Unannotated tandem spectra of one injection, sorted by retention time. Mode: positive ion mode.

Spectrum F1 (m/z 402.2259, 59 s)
strong (>30%): 59.0630 60.0904 384.1957
medium (5-30%): 60.0679 60.0840 195.0325 239.1307 257.0017 290.0710 315.0363 341.0986 359.2368 385.2111

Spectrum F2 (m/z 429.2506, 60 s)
strong (>30%): 59.0632 195.0390 371.0490 429.2495
medium (5-30%): 146.8760 287.1761 371.0685 411.2888
weak (<5%): 116.9662 193.0249

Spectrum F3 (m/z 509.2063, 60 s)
strong (>30%): 337.0238 393.0852 449.1485

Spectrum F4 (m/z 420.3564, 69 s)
strong (>30%): 136.0751 165.0543 182.0802 420.3577
medium (5-30%): 119.0486 123.0444 147.0450 195.0371 374.3106 402.2979
weak (<5%): 71.0907 313.0088 361.2379

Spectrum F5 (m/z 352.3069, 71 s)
strong (>30%): 335.2778 352.3076
medium (5-30%): 57.0770 89.0599 133.0834 151.0951 195.1223 232.9806 293.0051 308.2208 311.1114 334.2411 334.2723 335.3042

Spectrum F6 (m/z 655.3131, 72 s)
strong (>30%): 655.3125
medium (5-30%): 543.1898 599.2526
weak (<5%): 181.0249 195.0393 257.0566 283.1080 313.1208 369.1828 487.1359 595.1625 595.2642

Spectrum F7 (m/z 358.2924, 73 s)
strong (>30%): 256.9657 310.2200 358.2950
medium (5-30%): 74.0611 102.0561 120.0653 199.1374 256.1535 256.9850 323.2601 340.2289 340.2862 341.0976 341.2135

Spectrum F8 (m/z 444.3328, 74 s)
strong (>30%): 299.1589 315.1784 399.2481 427.3040
medium (5-30%): 85.0293 121.0635 133.0878 133.0930 165.0910 177.1135 199.0722 209.1174 315.2182 427.3404

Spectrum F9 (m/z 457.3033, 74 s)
strong (>30%): 59.0639 457.3032
medium (5-30%): 337.2044 399.2548
weak (<5%): 59.0859 299.1664

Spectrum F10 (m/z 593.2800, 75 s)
strong (>30%): 195.0351 593.2797
medium (5-30%): 116.9685 399.2509

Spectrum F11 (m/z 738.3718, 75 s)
strong (>30%): 544.3385
medium (5-30%): 184.0734 738.3651

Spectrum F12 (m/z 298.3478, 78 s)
strong (>30%): 298.3460
medium (5-30%): 280.2634
weak (<5%): 58.0633 127.0997 156.1750 158.1940 184.2077 186.2236 256.9620 262.2576 263.2406 280.2430 281.2000 281.2467

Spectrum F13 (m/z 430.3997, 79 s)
strong (>30%): 59.0636 430.4004
medium (5-30%): 85.0304 166.0629 195.0368 412.2786 412.3582
weak (<5%): 412.1706

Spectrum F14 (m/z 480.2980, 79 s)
strong (>30%): 337.2711 338.2782 339.2805 480.2952
medium (5-30%): 195.0317
weak (<5%): 82.0726 95.0879 196.0399

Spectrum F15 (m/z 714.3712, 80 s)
strong (>30%): 520.3382
medium (5-30%): 184.0724 502.3254 714.3683

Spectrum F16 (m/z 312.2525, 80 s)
strong (>30%): 118.0873 312.2568
medium (5-30%): 59.0745 116.9700 167.0812 183.1026 277.2142 295.2585
weak (<5%): 95.0870 117.0665 182.1206 195.0452 211.1650 229.0825

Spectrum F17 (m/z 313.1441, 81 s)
strong (>30%): 91.0564 149.0235
medium (5-30%): 118.0879 119.0906 142.0882 183.0984 205.0865
weak (<5%): 118.1013 253.1934

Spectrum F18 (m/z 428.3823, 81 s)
strong (>30%): 120.0795 166.0880 195.0367 428.3855
medium (5-30%): 59.0659 116.9688 120.0951

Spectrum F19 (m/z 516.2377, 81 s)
strong (>30%): 455.1892 473.1956 516.2391
medium (5-30%): 195.0373 317.1785 319.1970 361.2693 455.1622 457.2351
weak (<5%): 104.1085 192.9566

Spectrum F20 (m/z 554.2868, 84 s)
strong (>30%): 413.2689 554.2872
medium (5-30%): 184.0734 360.3179 455.2042 496.3399
weak (<5%): 223.0634 281.1542 355.0717 365.2454 474.3177 494.2883 516.2304 552.5152

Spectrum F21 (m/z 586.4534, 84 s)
strong (>30%): 586.4478
medium (5-30%): 195.0347 392.2406 392.3059 392.3313 526.2429 569.4214
weak (<5%): 133.0859 184.0808 262.0524 391.2774 392.2828 417.3000 526.2089

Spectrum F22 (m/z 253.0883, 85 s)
strong (>30%): 59.0637 116.9684 195.0355
medium (5-30%): 134.9791 253.0915
weak (<5%): 88.9382 152.9920

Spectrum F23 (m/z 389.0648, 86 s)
strong (>30%): 116.9686 195.0357
medium (5-30%): 371.0544 389.0656
weak (<5%): 134.9792

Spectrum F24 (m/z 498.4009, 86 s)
strong (>30%): 184.0725 185.0778 186.0792
medium (5-30%): 86.1005 313.2741 480.3371 481.3715 481.3906 498.3969
weak (<5%): 124.9986 304.2851

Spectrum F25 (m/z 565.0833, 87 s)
strong (>30%): 371.0550
medium (5-30%): 195.0358 310.9973 329.0069 565.0847
weak (<5%): 116.9680 268.9506

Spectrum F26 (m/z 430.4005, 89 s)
strong (>30%): 59.0637 430.3985
medium (5-30%): 116.9707 120.0815 166.0886 167.0872 195.0371 268.1636 269.1879 310.2323 349.1460 370.1246 389.2274 413.2608

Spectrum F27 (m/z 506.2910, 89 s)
strong (>30%): 365.2682 506.2906
medium (5-30%): 365.2980 465.1167 489.2079
weak (<5%): 95.0878 369.1713

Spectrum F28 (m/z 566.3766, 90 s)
strong (>30%): 195.0349 371.0540 372.0578 505.2004
medium (5-30%): 116.9679 196.0404 268.9466 310.9968 312.0004 329.0048 330.0105 505.2303 507.2443 566.3771

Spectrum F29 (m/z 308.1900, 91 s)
strong (>30%): 267.1621
medium (5-30%): 195.0328 285.1746 308.1858
weak (<5%): 72.9608 116.9680

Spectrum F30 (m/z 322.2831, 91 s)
strong (>30%): 322.2848
medium (5-30%): 95.0616 151.0994 305.2678
weak (<5%): 57.0788 112.0851 195.0332 217.1980 239.1571 262.1827 287.1489 287.2357 304.2610 304.2851

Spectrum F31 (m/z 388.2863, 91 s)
strong (>30%): 150.0571 340.2844 388.2874
medium (5-30%): 104.0530 129.0558 133.0315 194.0642 195.0347 268.1657 269.2461 370.2736 371.2245 371.3203 371.3529

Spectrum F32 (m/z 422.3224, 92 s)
strong (>30%): 363.2523 422.3261
medium (5-30%): 149.0192 185.0863 195.0378 321.1754 404.2801 405.2465
weak (<5%): 214.0815 390.3142 405.2780

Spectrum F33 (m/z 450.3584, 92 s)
strong (>30%): 450.3579
medium (5-30%): 85.0300 195.0288 391.2930
weak (<5%): 104.1069 116.9678 127.0881 256.1619 267.1649 349.1656 433.1719

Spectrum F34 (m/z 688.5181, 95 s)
strong (>30%): 688.5229
medium (5-30%): 496.3400 671.4924
weak (<5%): 89.0618 133.0860 177.1108 184.0710 213.2195 221.1399 301.2727 494.3170 503.3155 670.3661 686.3461

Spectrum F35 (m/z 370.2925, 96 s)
strong (>30%): 227.1286 370.2935
medium (5-30%): 121.0666 133.0861 165.0892 335.3004 353.2711
weak (<5%): 71.0852 156.0628 159.1165 218.1254 352.3181 353.1407 353.2505

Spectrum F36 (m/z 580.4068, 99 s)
strong (>30%): 184.0727 522.3554

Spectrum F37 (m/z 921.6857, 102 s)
strong (>30%): 426.3581 921.6922
weak (<5%): 184.0745 400.3425 460.2946 518.3297 544.3249 868.5714 903.5679 903.6172

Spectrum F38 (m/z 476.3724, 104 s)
strong (>30%): 433.2330 476.3727
medium (5-30%): 313.2729 415.2202 441.3220
weak (<5%): 85.0291 195.0015 195.0350 313.2956 393.2267 415.2381 417.3096 458.2664 459.2735

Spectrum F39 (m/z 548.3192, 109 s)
strong (>30%): 184.0733 548.3230
medium (5-30%): 489.2449
weak (<5%): 86.0946 120.1022 124.9973 162.9529 184.0970 195.0359 327.2928 466.4120 489.2239 530.3640 546.5962

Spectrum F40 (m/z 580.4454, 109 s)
strong (>30%): 522.3558
medium (5-30%): 184.0731 504.3458

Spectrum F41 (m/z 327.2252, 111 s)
strong (>30%): 327.2216
medium (5-30%): 187.2246
weak (<5%): 58.0687 59.0678 81.0891 146.8715 149.0440 186.2238 187.1315 189.0788 267.1385 278.2162 285.1434 291.0814

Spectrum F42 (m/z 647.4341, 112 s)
strong (>30%): 343.1934
medium (5-30%): 184.0733 453.3068 453.3781 507.2884 587.3267 629.4204
weak (<5%): 209.0924 342.1107 587.2881 645.3869

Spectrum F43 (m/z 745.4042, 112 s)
strong (>30%): 745.4057
weak (<5%): 319.2023 343.1974 522.3502 627.3636 685.4042 685.4602 686.3764 697.3800 697.4055 697.4361 727.4517 743.0170 743.1035

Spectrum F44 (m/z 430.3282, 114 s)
strong (>30%): 120.0805 166.0852 430.3269
medium (5-30%): 195.0375 372.0589 384.3276
weak (<5%): 116.9655 135.1201 147.0489 265.2707 323.1745 413.2545

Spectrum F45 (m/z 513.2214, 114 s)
strong (>30%): 513.2228
medium (5-30%): 232.9820 319.1949 457.1501
weak (<5%): 146.8731 148.8878 184.0738 250.9922 393.1132

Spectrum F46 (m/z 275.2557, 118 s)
strong (>30%): 89.0612 107.0705 184.0709 275.2587
medium (5-30%): 57.0789 98.9777 154.9752 173.1317 256.9704

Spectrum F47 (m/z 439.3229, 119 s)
strong (>30%): 267.2868 285.2975 319.1939 421.2898
medium (5-30%): 266.2863 284.2974 353.2476 365.2628 379.2169
weak (<5%): 155.0102 337.2079 396.2577

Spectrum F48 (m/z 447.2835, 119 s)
strong (>30%): 447.2862
medium (5-30%): 195.0367 253.0874 385.2826 403.2981 429.3160
weak (<5%): 116.9714 319.2018 357.2812 371.0544 402.0168 403.2801 405.1553 421.2928

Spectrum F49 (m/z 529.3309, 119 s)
strong (>30%): 529.3330
medium (5-30%): 104.1085 447.2870 492.3395
weak (<5%): 124.9998 162.9498 240.0960 309.2066 327.2847 445.2026 470.2641 470.2921 492.2774 499.7953

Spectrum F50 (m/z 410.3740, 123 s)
strong (>30%): 59.0639 369.2097 410.3749
medium (5-30%): 149.0234 151.0744 165.0907 393.2278
weak (<5%): 71.0875 152.0786 163.0743 166.0951 177.0896 178.0936 294.2142

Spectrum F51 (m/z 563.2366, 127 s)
strong (>30%): 369.2081 563.2383
medium (5-30%): 195.0384 232.9835 441.2071 442.2111 503.2626 503.2814
weak (<5%): 329.0051 368.0399 369.0351 369.2389 371.0533 502.3500

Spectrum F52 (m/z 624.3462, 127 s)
strong (>30%): 439.3407
medium (5-30%): 267.2640 430.2940 433.1554 564.2587 606.3599
weak (<5%): 369.2234 395.3173 483.3640 564.1501 564.2238

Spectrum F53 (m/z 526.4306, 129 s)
strong (>30%): 184.0731 185.0766 186.0774
medium (5-30%): 125.0001 341.3029 421.2823 508.3666 509.3947 526.4241
weak (<5%): 87.0996 133.0841

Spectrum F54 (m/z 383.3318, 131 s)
strong (>30%): 383.3266
medium (5-30%): 59.0625 133.1030
weak (<5%): 81.0723 81.0806 155.0793 157.0998 161.0978 281.2245 353.2827

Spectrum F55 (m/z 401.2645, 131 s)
strong (>30%): 401.2637
medium (5-30%): 289.0670 317.1452 319.1978 341.1240 360.1807
weak (<5%): 59.0644 141.0518 300.1891 301.1353 319.1573 341.2360 342.2491 360.1979

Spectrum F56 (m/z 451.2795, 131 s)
strong (>30%): 392.2833 434.1534 451.2753
medium (5-30%): 59.0667 221.0152 244.9976

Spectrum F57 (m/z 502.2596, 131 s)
strong (>30%): 441.2090 502.2618
medium (5-30%): 161.9628 441.9915 443.2506 458.3799 459.2136 459.2372
weak (<5%): 339.8694 458.3569

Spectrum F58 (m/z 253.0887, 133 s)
strong (>30%): 59.0640 116.9687 195.0360
medium (5-30%): 134.9783 253.0904
weak (<5%): 114.9517 152.9901

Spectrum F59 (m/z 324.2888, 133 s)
strong (>30%): 278.2197 324.2877
medium (5-30%): 237.1849 306.2567 307.2595
weak (<5%): 55.0622 149.1296 155.0493 162.1342 181.0571 282.1783 289.2502

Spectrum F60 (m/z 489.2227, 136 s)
strong (>30%): 232.9826 489.2233
medium (5-30%): 148.8892 294.9938
weak (<5%): 146.8751 250.9941 295.1990 487.6949

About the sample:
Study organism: Homo sapiens/Rattus norvegicus
Study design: Plasma from obese breast cancer survivors in a clinical weight loss study (low carbohydrate or low fat diet) was profiled by LC-MS, alongside rat plasma and mammary fat pad tissue from a parallel weight loss model.
Method: QTOF positive mode
Dataset: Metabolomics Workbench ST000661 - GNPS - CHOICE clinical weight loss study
